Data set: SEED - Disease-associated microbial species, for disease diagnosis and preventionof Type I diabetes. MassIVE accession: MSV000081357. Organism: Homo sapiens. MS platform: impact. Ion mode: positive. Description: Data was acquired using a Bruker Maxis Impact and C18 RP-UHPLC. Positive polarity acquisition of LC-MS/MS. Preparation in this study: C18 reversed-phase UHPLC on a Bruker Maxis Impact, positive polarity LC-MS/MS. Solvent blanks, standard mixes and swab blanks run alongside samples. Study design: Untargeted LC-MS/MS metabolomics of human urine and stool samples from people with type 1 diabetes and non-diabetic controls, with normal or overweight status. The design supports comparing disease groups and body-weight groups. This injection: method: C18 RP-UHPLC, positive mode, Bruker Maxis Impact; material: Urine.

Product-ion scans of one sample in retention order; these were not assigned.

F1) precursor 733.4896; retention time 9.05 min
216.927 43
337.109 95
698.488 156
698.988 84
699.496 999
699.999 799
700.499 317
701.004 129
701.512 46
701.991 38
702.475 62
702.967 51
707.480 75
707.991 42
708.473 42
730.015 66
730.481 65
730.524 71
730.999 55
731.499 104
731.543 128
731.980 115

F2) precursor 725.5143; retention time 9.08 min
365.141 62
409.280 49
447.303 48
467.327 61
496.847 48
722.503 154
723.418 141
723.508 126
725.511 999

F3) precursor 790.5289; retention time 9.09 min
133.088 24
184.078 43
337.113 29
365.143 67
787.533 56
788.072 30
788.560 35
790.527 999

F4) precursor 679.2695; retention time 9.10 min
337.115 494
338.118 101
365.146 999
366.151 219
367.151 53
677.464 350

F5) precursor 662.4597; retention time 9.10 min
101.061 33
320.862 32
337.112 37
365.146 123
366.149 32
460.820 39
500.819 32
599.449 64
658.945 187
659.454 163
659.523 139
659.948 62
660.452 57
660.512 50
662.458 999

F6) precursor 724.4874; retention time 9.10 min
175.137 41
226.961 24
233.180 29
447.313 26
621.334 41
667.349 32
721.506 97
722.478 61
724.487 999

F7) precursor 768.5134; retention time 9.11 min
226.960 89
337.112 77
362.939 22
631.491 27
699.487 29
702.472 24
765.032 61
765.519 100
766.026 49
766.539 25
768.513 999

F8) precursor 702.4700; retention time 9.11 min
226.957 48
365.146 61
698.991 301
699.496 999
699.999 810
700.500 394
702.471 275

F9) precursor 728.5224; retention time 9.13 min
117.093 11
233.184 9
621.430 12
679.481 8
699.494 8
724.488 15
724.989 119
725.511 220
725.612 8
725.694 8
725.849 151
725.995 44
726.186 136
726.431 9
726.520 77
726.855 29
728.519 999

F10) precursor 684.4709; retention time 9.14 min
81.034 11
87.045 12
117.097 10
226.956 12
337.114 21
338.117 18
339.123 21
365.144 36
366.150 38
367.154 29
505.347 11
661.466 56
661.970 34
662.482 20
679.484 13
680.963 165
681.463 128
681.560 10
681.963 39
682.468 34
684.471 999

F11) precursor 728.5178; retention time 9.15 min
117.094 8
157.109 7
175.141 7
389.262 8
447.310 11
505.351 6
621.435 5
724.486 7
724.988 56
725.510 105
725.853 122
725.990 19
726.185 60
726.517 32
726.860 14
728.517 999

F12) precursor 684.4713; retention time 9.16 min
87.044 9
203.131 8
337.111 17
338.113 14
365.150 22
366.149 49
367.149 23
500.823 8
661.467 38
661.972 21
662.475 24
680.963 134
681.306 10
681.463 91
681.964 33
682.463 29
684.472 999
